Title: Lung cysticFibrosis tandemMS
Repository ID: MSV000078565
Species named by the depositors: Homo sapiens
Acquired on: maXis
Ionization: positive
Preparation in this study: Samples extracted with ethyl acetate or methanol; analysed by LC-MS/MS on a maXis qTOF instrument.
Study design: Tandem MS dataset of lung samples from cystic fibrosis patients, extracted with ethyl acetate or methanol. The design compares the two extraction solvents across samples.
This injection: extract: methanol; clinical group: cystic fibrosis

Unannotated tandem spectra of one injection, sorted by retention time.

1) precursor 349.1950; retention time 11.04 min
147.124(81.7)
174.127(68.3)
184.133(100.0)
201.994(95.0)
216.747(60.0)
250.264(100.0)
256.244(75.0)
279.158(66.6)
280.159(83.3)
347.102(76.6)
347.150(91.6)

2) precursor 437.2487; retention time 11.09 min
143.854(55.5)
146.905(54.3)
152.125(100.0)
169.033(75.3)
199.145(44.4)
241.060(82.7)
280.300(54.3)
283.175(87.6)
292.225(72.8)
300.965(44.4)
324.874(54.3)
331.067(64.2)
335.021(60.5)
367.168(51.8)
397.270(45.7)
419.420(58.0)
434.211(87.6)
435.340(54.3)

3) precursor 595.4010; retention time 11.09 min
172.063(39.6)
177.115(38.7)
178.994(53.1)
201.121(38.7)
207.024(40.5)
224.958(50.4)
245.058(43.2)
253.852(50.4)
265.268(46.9)
273.135(44.1)
291.219(37.8)
337.213(47.7)
403.073(39.6)
453.897(44.1)
509.288(39.6)
511.183(45.0)
525.291(100.0)
530.446(50.4)
575.211(46.9)
592.328(58.6)
593.388(45.0)
593.453(43.2)

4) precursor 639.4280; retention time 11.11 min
126.070(61.6)
199.095(72.6)
241.220(60.2)
283.272(67.1)
294.132(72.6)
317.157(73.9)
344.182(86.3)
397.219(73.9)
432.898(64.4)
495.734(73.9)
569.310(67.1)
569.386(61.6)
570.298(64.4)
570.402(84.9)
618.560(63.0)
623.543(63.0)
635.783(79.4)
636.375(63.0)
636.417(61.6)
636.681(71.2)
636.727(65.7)
637.397(100.0)

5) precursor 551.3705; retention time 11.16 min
112.056(54.9)
147.086(54.9)
157.082(56.1)
184.105(58.5)
201.948(64.6)
242.761(57.3)
243.122(58.5)
259.080(67.0)
333.191(58.5)
416.820(52.4)
467.247(53.6)
469.047(75.6)
469.202(57.3)
480.281(56.1)
481.256(100.0)
482.262(59.7)
534.812(74.4)
536.469(63.4)
539.520(57.3)
549.365(56.1)
549.415(65.8)
549.513(58.5)

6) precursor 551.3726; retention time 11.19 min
170.092(30.3)
171.062(45.8)
199.091(36.6)
219.916(38.0)
230.116(37.3)
248.877(33.1)
275.041(33.8)
315.164(45.1)
364.177(31.7)
369.308(35.9)
407.365(32.4)
453.243(31.0)
465.245(40.2)
466.241(30.3)
469.201(35.9)
481.179(28.9)
481.263(100.0)
482.268(45.8)
487.277(35.9)
537.506(37.3)
548.437(28.9)
549.377(44.4)

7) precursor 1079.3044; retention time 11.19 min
146.978(14.7)
184.071(13.0)
185.079(17.9)
373.922(9.3)
543.432(15.0)
604.591(10.9)
641.406(12.3)
667.433(26.9)
679.504(20.6)
695.447(14.2)
700.485(48.6)
701.484(13.6)
704.524(26.9)
726.503(100.0)
727.513(69.6)
732.559(12.8)
756.518(9.4)
776.521(10.9)
777.512(13.9)
780.543(34.6)
781.552(16.8)
804.534(8.8)

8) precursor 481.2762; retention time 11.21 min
184.076(45.9)
217.052(38.5)
243.127(33.3)
276.092(43.7)
292.234(37.8)
307.226(32.6)
379.215(31.9)
386.377(40.7)
393.954(31.9)
409.223(29.6)
411.213(37.8)
426.826(33.3)
441.299(100.0)
461.272(36.3)
464.375(39.3)
466.379(30.4)
475.727(50.4)
478.773(48.9)
478.929(40.7)
479.170(43.7)
479.231(31.1)
479.282(32.6)

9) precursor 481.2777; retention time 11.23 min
149.022(70.1)
151.091(79.1)
155.069(77.6)
199.094(68.6)
219.135(68.6)
276.158(76.1)
279.151(73.1)
346.911(70.1)
353.407(71.6)
358.320(73.1)
361.157(67.1)
397.143(58.2)
410.148(71.6)
411.233(53.7)
419.362(83.6)
441.300(91.0)
442.290(77.6)
461.421(52.2)
479.202(77.6)
479.246(95.5)
479.370(61.2)
479.444(100.0)

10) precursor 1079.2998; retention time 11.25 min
198.102(6.8)
463.149(6.0)
517.454(7.2)
579.010(6.1)
667.431(16.7)
668.433(6.7)
678.503(9.8)
700.491(15.1)
701.505(6.2)
704.528(11.3)
726.502(100.0)
727.504(32.7)
728.503(18.5)
754.534(12.8)
776.519(15.2)
780.559(8.4)
781.552(8.3)
795.489(9.9)
803.520(6.7)
810.602(6.7)
835.508(6.6)
844.511(6.2)

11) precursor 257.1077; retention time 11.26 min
129.995(69.1)
152.061(82.3)
166.079(97.0)
167.091(73.5)
178.196(100.0)
182.092(69.1)
193.138(80.9)
213.067(63.2)
240.153(72.1)
255.115(61.8)
255.156(75.0)
255.178(82.3)

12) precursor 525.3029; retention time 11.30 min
158.983(41.3)
189.104(42.8)
256.260(44.4)
265.761(43.7)
266.758(38.1)
305.148(42.8)
314.173(45.2)
318.277(35.7)
332.281(38.1)
333.217(41.3)
341.177(45.2)
381.334(46.0)
436.760(35.7)
481.228(37.3)
522.288(42.8)
522.520(64.3)
522.602(44.4)
523.243(100.0)
523.290(38.9)
523.358(38.9)
523.402(43.7)
523.795(37.3)

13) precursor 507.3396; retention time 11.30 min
112.048(38.3)
129.991(41.6)
142.065(49.1)
153.123(49.1)
210.109(45.0)
227.129(42.5)
236.240(43.3)
281.096(49.1)
283.268(45.0)
301.994(40.8)
318.010(47.5)
325.157(40.8)
328.015(45.0)
400.090(52.5)
437.236(100.0)
480.342(40.0)
491.450(46.7)
493.477(40.0)
504.431(55.0)
505.235(51.7)
505.294(40.8)
505.335(47.5)

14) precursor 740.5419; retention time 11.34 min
146.984(42.1)
184.073(100.0)
439.202(9.2)
521.457(17.8)
543.434(14.1)
547.474(13.8)
569.461(12.1)
570.460(9.0)
597.490(17.5)
598.490(20.4)
667.432(10.1)
668.436(9.9)
671.618(11.7)
693.442(10.7)
694.450(9.1)
700.487(28.4)
704.518(18.6)
726.503(78.4)
727.502(50.7)
728.513(13.5)
737.502(9.0)
738.504(31.7)

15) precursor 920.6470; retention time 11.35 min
105.069(17.6)
146.984(24.2)
184.079(15.8)
245.222(17.1)
297.096(23.5)
440.242(13.5)
472.279(15.6)
498.296(14.0)
521.452(14.3)
522.464(14.5)
543.439(22.4)
565.953(14.8)
597.484(20.9)
721.500(18.4)
726.501(100.0)
727.517(33.9)
728.510(20.2)
780.561(32.9)
781.548(19.9)
829.561(14.0)
849.533(13.8)
918.510(19.6)

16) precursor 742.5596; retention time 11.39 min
146.980(21.9)
184.073(100.0)
186.081(9.3)
226.956(8.3)
234.153(6.1)
430.504(6.0)
439.223(6.2)
521.463(9.9)
522.460(6.3)
569.445(9.8)
570.448(6.4)
597.482(14.4)
598.486(11.8)
700.488(11.0)
704.513(13.8)
705.519(8.4)
721.483(6.7)
726.503(30.4)
727.502(6.5)
730.533(8.4)
731.539(7.4)
738.509(6.5)

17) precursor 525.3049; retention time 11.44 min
165.009(33.6)
184.076(44.3)
265.962(31.4)
275.124(35.0)
283.181(31.4)
327.280(37.9)
353.265(38.6)
408.116(39.3)
451.226(32.1)
457.238(32.1)
469.404(40.0)
481.218(33.6)
486.417(40.0)
504.510(37.1)
505.445(34.3)
508.464(34.3)
516.625(31.4)
522.266(40.0)
522.309(100.0)
522.820(39.3)
523.274(83.5)
523.319(37.9)

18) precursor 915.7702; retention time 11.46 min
146.980(2.9)
177.128(2.4)
262.076(2.6)
453.689(2.0)
469.364(100.0)
469.502(2.1)
470.367(36.5)
471.371(10.4)
498.257(2.2)
511.398(2.4)
569.458(2.7)
576.528(2.2)
597.482(2.8)
598.497(2.0)
700.498(3.0)
726.502(5.9)
726.642(2.1)
780.552(4.0)
781.537(2.7)
782.562(2.1)
810.505(2.2)
848.526(2.2)

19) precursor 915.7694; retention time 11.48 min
133.101(5.3)
146.981(21.4)
226.954(5.6)
299.685(5.3)
319.222(5.3)
469.366(100.0)
470.366(27.8)
471.378(6.0)
543.431(6.4)
569.461(5.6)
597.482(9.5)
667.426(7.1)
693.454(7.9)
700.488(6.9)
726.505(12.5)
752.518(7.6)
780.554(8.6)
781.556(8.0)
782.576(6.8)
794.503(7.2)
912.552(5.5)
913.539(6.6)

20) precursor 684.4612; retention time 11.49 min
184.072(100.0)
186.076(30.1)
192.834(29.6)
228.201(24.5)
237.183(23.0)
265.142(31.6)
285.247(24.0)
294.938(26.0)
297.163(25.5)
433.266(23.0)
515.329(23.5)
528.312(26.5)
597.379(26.0)
616.488(31.6)
617.461(28.6)
618.584(28.1)
638.630(25.0)
663.006(31.1)
680.493(23.5)
680.573(46.4)
681.592(29.1)
682.434(69.9)

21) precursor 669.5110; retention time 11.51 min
110.102(39.3)
155.081(58.1)
158.965(48.7)
226.946(40.2)
227.126(41.9)
277.147(53.8)
292.296(38.5)
311.297(53.0)
331.182(35.0)
384.382(35.0)
385.920(51.3)
416.247(36.7)
419.248(37.6)
523.203(37.6)
532.491(35.0)
542.282(39.3)
573.408(45.3)
585.390(40.2)
599.317(39.3)
605.727(35.9)
629.987(44.5)
667.404(100.0)

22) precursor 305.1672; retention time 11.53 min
107.005(30.9)
158.973(30.3)
160.979(27.3)
193.014(21.2)
233.086(21.8)
275.030(31.5)
275.157(31.5)
277.035(22.4)
288.698(21.8)
301.945(33.9)
303.105(62.4)
303.142(100.0)

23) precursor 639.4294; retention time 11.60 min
123.116(44.4)
200.097(46.3)
271.159(45.4)
275.048(55.5)
283.278(59.2)
287.145(52.8)
311.298(53.7)
359.122(49.1)
368.382(50.9)
402.924(45.4)
492.337(47.2)
569.310(100.0)
569.470(76.8)
583.374(50.0)
595.017(47.2)
602.333(56.5)
606.089(52.8)
622.057(51.8)
636.650(61.1)
637.397(50.0)
637.449(81.5)
637.524(44.4)

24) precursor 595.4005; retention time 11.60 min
162.968(34.5)
228.092(28.3)
252.962(37.9)
289.283(31.7)
305.902(39.3)
308.217(28.3)
328.227(29.0)
331.171(52.4)
332.189(31.7)
414.216(37.9)
459.905(38.6)
509.267(43.4)
525.289(100.0)
527.288(29.0)
548.530(34.5)
556.443(30.3)
572.313(30.3)
579.383(31.0)
580.380(32.4)
592.535(39.3)
593.334(29.0)
593.382(29.6)

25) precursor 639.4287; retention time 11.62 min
158.970(60.0)
212.034(55.8)
243.949(57.9)
268.300(52.6)
273.150(51.6)
347.181(48.5)
386.228(61.1)
401.228(48.5)
439.925(48.5)
459.278(48.5)
553.294(50.5)
554.302(68.4)
557.259(60.0)
569.313(67.4)
570.318(100.0)
577.259(60.0)
580.490(51.6)
594.013(59.0)
616.734(60.0)
636.313(56.9)
636.638(47.4)
636.671(65.3)

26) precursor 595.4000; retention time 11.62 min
129.986(49.0)
217.102(50.0)
248.156(45.1)
311.270(45.1)
315.143(42.2)
317.996(42.2)
324.862(54.9)
327.204(53.0)
337.285(45.1)
388.990(56.8)
391.922(48.0)
442.298(46.1)
491.339(41.2)
510.300(58.8)
525.286(87.3)
528.307(47.1)
574.490(41.2)
575.382(68.6)
576.590(47.1)
591.533(45.1)
593.355(100.0)
593.455(45.1)

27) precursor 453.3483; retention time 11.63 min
118.108(9.6)
127.079(9.6)
168.810(7.0)
175.933(7.0)
187.038(100.0)
188.047(8.6)
193.047(8.8)
205.053(10.7)
224.984(7.7)
227.867(7.7)
262.115(6.1)
314.194(7.5)
315.157(9.5)
328.396(8.1)
352.140(8.9)
369.221(6.3)
381.660(7.9)
394.178(7.5)
450.309(6.7)
451.217(20.7)
451.268(8.8)

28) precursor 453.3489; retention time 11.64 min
137.824(9.3)
139.922(10.3)
140.089(10.7)
187.037(100.0)
188.041(14.8)
189.021(10.9)
259.118(12.5)
315.783(10.3)
329.082(11.8)
351.327(10.3)
366.051(10.3)
368.334(14.1)
382.321(15.9)
385.208(13.9)
387.461(10.5)
393.219(12.1)
418.706(10.3)
419.247(11.2)
423.044(12.8)
451.215(18.4)
451.272(10.0)
451.694(12.1)

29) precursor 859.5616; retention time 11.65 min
110.983(37.8)
146.983(68.9)
184.076(93.9)
275.140(38.5)
296.199(43.2)
419.227(36.5)
438.161(36.5)
454.341(43.9)
496.326(38.5)
517.281(38.5)
521.449(94.5)
542.493(52.7)
544.440(62.2)
569.438(48.6)
666.491(54.7)
725.547(64.2)
726.499(78.4)
727.531(53.4)
729.491(43.9)
752.531(50.6)
822.932(37.8)
856.571(100.0)

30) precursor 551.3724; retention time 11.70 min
111.039(41.4)
122.098(76.6)
163.149(42.2)
171.064(50.0)
186.084(45.3)
228.132(46.9)
265.273(41.4)
282.321(51.6)
347.134(42.2)
399.402(45.3)
481.258(47.7)
482.263(54.7)
483.268(42.2)
503.225(41.4)
507.268(54.7)
531.372(47.7)
534.393(40.6)
534.522(79.7)
536.622(45.3)
548.363(75.0)
549.357(100.0)
549.813(39.9)

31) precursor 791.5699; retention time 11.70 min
146.982(54.4)
184.074(100.0)
569.453(17.8)
605.493(23.6)
606.496(21.7)
623.504(15.8)
645.480(16.5)
666.479(24.2)
667.429(32.4)
667.491(20.6)
694.441(16.9)
725.561(38.7)
726.498(20.1)
726.563(23.2)
729.486(45.3)
730.483(29.2)
752.520(56.3)
753.530(26.3)
769.486(20.3)
780.561(34.4)
788.561(75.4)
789.559(42.9)

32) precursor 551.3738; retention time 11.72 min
147.120(54.4)
156.084(61.1)
250.247(61.1)
280.259(49.5)
296.296(55.3)
298.347(52.4)
317.167(68.9)
361.146(64.0)
376.030(44.7)
428.315(47.5)
435.368(55.3)
451.348(57.3)
481.255(100.0)
482.269(55.3)
485.356(54.4)
500.052(48.5)
503.256(57.3)
535.529(48.5)
541.360(65.0)
548.376(46.6)
548.868(76.7)
549.342(84.4)

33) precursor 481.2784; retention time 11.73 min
131.859(75.0)
162.106(93.8)
189.818(85.9)
218.067(64.1)
226.218(67.2)
322.321(57.8)
355.700(81.3)
359.051(68.7)
371.959(78.1)
375.205(60.9)
380.771(78.1)
411.318(67.2)
412.275(92.1)
423.163(78.1)
424.290(76.6)
448.277(67.2)
451.234(100.0)
477.542(64.1)
478.234(78.1)
478.284(59.4)
479.247(73.4)
479.313(60.9)

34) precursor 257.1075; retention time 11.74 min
109.102(92.0)
154.198(49.3)
163.113(100.0)
166.079(84.0)
167.087(52.0)
171.108(66.7)
174.125(68.0)
177.178(64.0)
184.122(50.7)
186.125(85.4)
215.052(54.7)
215.820(82.7)
237.765(61.4)
239.144(69.3)
240.167(93.3)
255.184(69.3)

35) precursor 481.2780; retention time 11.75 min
135.005(77.0)
149.095(64.6)
188.103(89.3)
192.183(64.6)
226.077(66.1)
261.130(80.0)
265.128(100.0)
268.156(84.6)
289.185(77.0)
333.209(84.6)
364.226(80.0)
422.288(89.3)
430.970(80.0)
438.116(84.6)
441.136(70.8)
441.297(87.7)
442.304(73.9)
461.374(70.8)
479.161(61.6)
479.286(100.0)
479.435(64.6)
479.531(81.6)

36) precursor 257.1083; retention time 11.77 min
129.993(89.0)
139.029(67.2)
163.154(70.3)
167.019(70.3)
167.088(37.5)
185.042(45.3)
198.968(79.7)
230.813(100.0)
239.155(96.9)

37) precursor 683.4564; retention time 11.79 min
97.100(46.0)
143.024(50.4)
166.071(53.9)
184.074(51.3)
217.108(41.6)
283.261(48.7)
311.288(42.5)
379.308(48.7)
462.242(85.8)
543.343(46.9)
613.345(44.2)
614.341(58.4)
616.564(58.4)
649.363(43.4)
673.925(45.1)
676.986(41.6)
679.508(81.4)
679.569(100.0)
680.494(45.1)
681.372(68.1)
681.534(50.4)
681.613(44.2)

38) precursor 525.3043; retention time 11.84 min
144.075(61.9)
147.083(54.3)
226.954(51.1)
251.240(53.2)
259.105(47.8)
265.796(45.6)
268.263(46.7)
282.946(58.7)
290.088(60.9)
335.730(48.9)
352.891(55.4)
355.204(57.6)
443.198(52.2)
455.329(46.7)
468.365(61.9)
479.382(51.1)
486.258(58.7)
522.291(70.6)
522.596(64.1)
522.793(63.0)
523.465(100.0)
523.597(50.0)

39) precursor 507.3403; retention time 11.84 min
142.065(40.3)
184.080(44.4)
219.754(33.3)
226.964(50.0)
243.120(34.0)
303.107(36.1)
311.291(34.7)
321.161(35.4)
422.248(36.1)
437.243(62.5)
441.315(38.9)
452.790(37.5)
461.130(38.9)
463.328(34.7)
492.482(100.0)
504.328(38.9)
504.809(38.2)
505.113(38.9)
505.270(39.6)
505.413(65.3)
505.517(49.3)
505.833(34.7)

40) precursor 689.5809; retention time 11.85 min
113.841(4.8)
126.004(5.7)
153.024(4.7)
181.207(4.8)
184.074(100.0)
184.981(4.9)
185.075(17.2)
239.086(5.0)
317.063(4.9)
479.243(6.1)
494.284(5.7)
520.217(5.0)
555.288(5.5)
585.374(5.4)
617.420(5.8)
619.434(5.5)
671.762(7.4)
685.441(10.3)
687.294(5.0)
687.394(6.8)
687.821(7.1)
688.061(5.5)

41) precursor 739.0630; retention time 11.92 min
146.983(34.0)
184.073(100.0)
265.955(10.2)
542.490(17.7)
543.495(9.9)
547.479(9.5)
569.454(12.5)
570.455(12.1)
597.497(12.0)
599.510(13.5)
666.484(25.4)
667.522(17.0)
682.478(9.6)
693.446(12.8)
695.452(10.1)
703.572(13.7)
722.188(11.6)
725.555(35.7)
726.563(28.6)
727.517(9.5)
727.558(13.8)
737.492(24.3)

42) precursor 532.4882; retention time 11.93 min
122.926(64.9)
129.069(68.9)
165.091(91.9)
173.081(64.9)
177.109(62.2)
275.038(83.8)
280.262(74.3)
301.133(74.3)
317.961(60.8)
351.316(74.3)
395.724(68.9)
431.297(85.2)
471.795(62.2)
479.587(66.2)
484.418(68.9)
501.793(81.1)
511.375(68.9)
525.978(67.6)
529.249(77.1)
529.311(60.8)
529.811(100.0)
530.367(98.7)

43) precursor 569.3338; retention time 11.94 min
158.981(49.5)
168.090(52.5)
226.951(100.0)
232.891(38.6)
265.965(48.5)
291.188(51.5)
316.161(44.5)
324.163(40.6)
337.154(39.6)
362.928(39.6)
385.349(52.5)
430.917(84.1)
459.286(40.6)
484.707(43.6)
500.265(41.6)
521.693(52.5)
532.478(57.4)
565.361(41.6)
566.378(46.5)
566.618(76.2)
567.284(58.4)
567.545(47.5)

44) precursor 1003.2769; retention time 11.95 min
355.072(86.4)
356.068(54.0)
359.030(49.2)
372.106(43.8)
373.115(33.0)
429.098(62.1)
445.117(48.7)
532.464(53.5)
543.492(33.0)
547.464(37.3)
598.483(33.5)
666.485(43.8)
693.481(33.5)
721.474(32.4)
726.555(41.1)
752.521(45.9)
778.533(100.0)
803.514(38.9)
870.522(38.9)
871.507(39.4)
872.513(39.4)
1000.285(48.7)

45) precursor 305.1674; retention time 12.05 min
114.917(27.2)
128.070(33.8)
133.039(42.4)
150.864(41.7)
158.975(26.5)
200.847(27.8)
231.086(30.5)
259.083(23.8)
261.120(40.4)
261.786(29.8)
266.020(29.8)
275.039(67.6)
277.031(39.1)
277.173(27.2)
277.976(33.1)
288.965(25.8)
302.942(34.4)
303.111(100.0)
303.141(68.9)
303.170(25.8)

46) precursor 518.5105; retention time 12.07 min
95.088(7.4)
129.988(9.5)
226.943(7.9)
236.234(15.6)
244.927(7.7)
250.253(7.2)
262.252(100.0)
263.255(11.3)
264.271(9.7)
266.283(7.6)
280.267(10.5)
281.268(8.2)
314.286(8.1)
381.303(8.4)
382.298(7.9)
448.265(8.7)
459.249(8.7)
485.286(7.4)
488.478(13.0)
503.301(17.3)
516.309(14.0)
516.859(23.9)

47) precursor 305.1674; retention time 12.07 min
118.936(59.6)
138.154(64.7)
149.125(38.4)
158.980(42.4)
159.998(71.7)
176.099(52.5)
258.299(42.4)
260.822(46.5)
274.695(38.4)
275.034(46.5)
303.105(67.7)
303.139(100.0)

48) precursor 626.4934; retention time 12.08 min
151.030(5.8)
199.098(6.2)
226.958(5.9)
239.087(5.3)
269.308(6.2)
335.290(5.8)
360.187(6.4)
413.257(6.1)
462.349(5.9)
487.322(5.6)
487.384(5.8)
527.249(5.7)
540.181(7.6)
555.313(6.6)
558.485(100.0)
559.487(38.9)
559.843(5.3)
560.492(10.8)
610.462(5.8)
623.376(12.0)
624.373(12.5)
624.619(7.4)

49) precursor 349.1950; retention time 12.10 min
116.055(37.5)
120.881(29.9)
124.997(42.4)
147.067(24.3)
166.059(32.6)
179.146(34.7)
184.073(100.0)
222.221(43.1)
243.242(30.6)
246.080(27.1)
256.257(27.1)
264.266(75.0)
265.278(37.5)
277.953(25.0)
281.029(29.2)
281.176(30.6)
347.093(25.7)
347.135(34.7)
347.215(29.2)
347.286(39.6)

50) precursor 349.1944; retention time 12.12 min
116.001(42.2)
184.071(88.7)
185.076(31.0)
193.044(30.2)
202.169(41.4)
213.104(37.9)
213.203(31.0)
239.237(49.1)
256.263(32.8)
264.265(100.0)
267.225(38.8)
304.221(47.4)
308.036(49.1)
317.961(36.2)
329.223(34.5)
347.248(30.2)

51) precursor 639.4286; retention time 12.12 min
161.132(41.2)
188.065(39.7)
216.932(42.7)
226.955(36.0)
228.973(36.8)
252.943(44.9)
265.968(47.8)
268.300(70.6)
269.300(37.5)
293.215(38.2)
311.288(55.2)
321.215(46.4)
449.191(38.2)
463.282(43.4)
569.305(100.0)
570.321(54.4)
571.309(40.5)
619.816(41.2)
627.323(39.0)
635.627(37.5)
636.355(36.8)
637.705(36.8)

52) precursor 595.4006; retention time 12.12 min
173.071(40.0)
203.067(46.7)
229.139(43.3)
230.107(38.3)
269.246(41.7)
283.114(43.3)
347.167(40.8)
348.250(47.5)
362.910(47.5)
437.217(40.8)
459.892(40.0)
469.266(51.7)
486.347(38.3)
525.287(100.0)
527.250(40.0)
549.425(43.3)
549.495(40.0)
557.086(42.5)
580.495(39.2)
592.456(41.7)
593.375(51.7)
593.473(47.5)

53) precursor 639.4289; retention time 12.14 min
106.962(58.8)
208.072(58.8)
261.130(100.0)
268.289(67.1)
281.269(63.5)
300.205(74.1)
339.290(65.9)
354.980(57.6)
368.957(67.1)
395.143(61.2)
397.190(63.5)
473.222(61.2)
507.791(76.4)
551.647(73.0)
567.308(62.3)
569.317(71.8)
597.665(65.9)
636.525(62.3)
637.343(57.6)
637.397(95.3)
637.467(63.5)
637.640(62.3)

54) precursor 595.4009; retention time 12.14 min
109.102(60.8)
156.074(70.9)
160.963(63.3)
184.106(63.3)
197.978(77.2)
210.118(72.2)
215.081(67.1)
218.923(63.3)
467.238(69.6)
471.233(63.3)
489.234(59.5)
511.290(74.7)
513.280(64.6)
528.435(79.8)
531.151(58.2)
534.517(58.2)
551.306(57.0)
559.323(58.2)
592.056(65.8)
593.344(58.2)
593.471(100.0)
593.562(62.0)

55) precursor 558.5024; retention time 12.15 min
158.960(30.0)
184.073(27.8)
196.002(26.7)
247.048(28.9)
262.253(100.0)
265.793(36.1)
277.041(30.0)
280.258(77.2)
282.273(28.3)
284.293(26.7)
310.295(31.7)
316.225(31.1)
331.163(27.2)
349.197(32.8)
420.883(47.2)
526.492(27.2)
544.512(57.8)
549.388(40.0)
555.490(43.3)
556.405(27.8)
556.459(28.9)
556.503(29.4)

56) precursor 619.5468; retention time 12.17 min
250.255(10.9)
263.257(11.5)
265.966(13.4)
280.265(12.0)
294.945(14.2)
301.051(16.4)
340.322(11.2)
342.303(13.7)
399.248(17.5)
401.991(11.2)
429.742(12.3)
465.864(11.2)
507.985(10.7)
555.449(14.8)
585.559(12.0)
602.573(16.4)
603.436(13.7)
616.583(19.1)
617.165(16.9)
617.353(11.5)
617.418(23.0)
617.514(100.0)

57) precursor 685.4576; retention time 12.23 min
138.160(25.7)
149.042(33.3)
184.075(97.2)
207.038(41.0)
221.081(31.2)
359.028(25.7)
360.039(25.7)
494.063(29.2)
569.622(30.6)
575.730(32.0)
615.484(34.7)
619.526(29.9)
633.826(36.8)
645.217(27.8)
645.545(27.1)
646.546(35.4)
664.419(30.6)
674.244(41.7)
674.296(25.0)
681.590(27.1)
683.383(29.2)
683.430(100.0)

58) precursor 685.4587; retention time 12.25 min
124.999(20.2)
184.074(76.5)
186.087(15.7)
223.078(16.7)
225.038(14.7)
226.967(18.1)
299.072(16.7)
304.971(16.0)
330.111(14.7)
419.003(15.4)
432.843(18.1)
467.449(18.4)
485.803(15.0)
489.423(18.4)
496.260(14.7)
529.735(15.4)
584.374(15.0)
608.055(16.0)
664.470(16.0)
673.052(19.1)
682.811(15.7)
683.432(100.0)

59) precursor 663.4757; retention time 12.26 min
147.117(4.6)
327.078(6.3)
364.177(3.4)
375.995(4.3)
383.143(22.6)
384.141(5.7)
439.205(65.2)
440.207(23.4)
441.216(7.5)
495.177(3.6)
495.266(100.0)
496.267(44.6)
497.271(7.5)
512.455(3.2)
551.325(19.0)
552.326(9.6)
553.334(5.0)
554.337(3.2)
607.390(33.5)
608.401(12.2)
631.320(3.4)
661.443(4.6)

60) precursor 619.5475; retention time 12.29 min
95.081(50.0)
163.143(37.1)
164.920(42.8)
249.128(46.0)
262.252(83.9)
264.269(46.0)
280.262(46.8)
292.094(38.7)
304.980(42.0)
306.887(50.0)
341.253(42.8)
359.178(42.0)
537.934(39.5)
548.427(49.2)
584.570(77.4)
601.722(37.1)
602.594(100.0)
616.456(48.4)
616.501(37.9)
617.368(47.6)
617.453(42.0)
617.510(70.2)

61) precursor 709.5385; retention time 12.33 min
184.074(24.2)
185.075(8.2)
365.265(8.1)
423.347(8.4)
439.203(31.4)
440.206(22.9)
495.264(100.0)
496.265(46.3)
551.328(54.1)
552.330(17.4)
553.332(7.5)
607.384(23.7)
608.397(8.6)
608.404(12.5)
643.517(8.1)
663.452(86.9)
664.454(34.6)
705.521(8.0)
706.597(64.6)
707.454(16.3)
707.545(8.3)
707.598(15.5)

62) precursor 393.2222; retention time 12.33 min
149.020(82.7)
198.079(75.0)
207.803(67.3)
227.203(90.4)
265.971(100.0)
278.692(75.0)
304.231(73.1)
320.132(75.0)
352.203(92.3)
388.993(76.9)
391.187(69.2)
391.245(94.2)
391.278(78.9)

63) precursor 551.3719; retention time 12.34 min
129.986(59.5)
151.155(70.2)
152.083(57.1)
155.064(56.0)
177.090(54.8)
199.099(100.0)
211.134(69.0)
238.256(75.0)
264.261(58.3)
282.281(69.0)
285.095(61.9)
298.364(76.2)
326.158(54.8)
359.216(60.7)
362.197(58.3)
391.162(57.1)
481.262(54.8)
482.288(64.3)
485.785(61.9)
526.945(56.0)
548.329(57.1)
548.455(54.8)
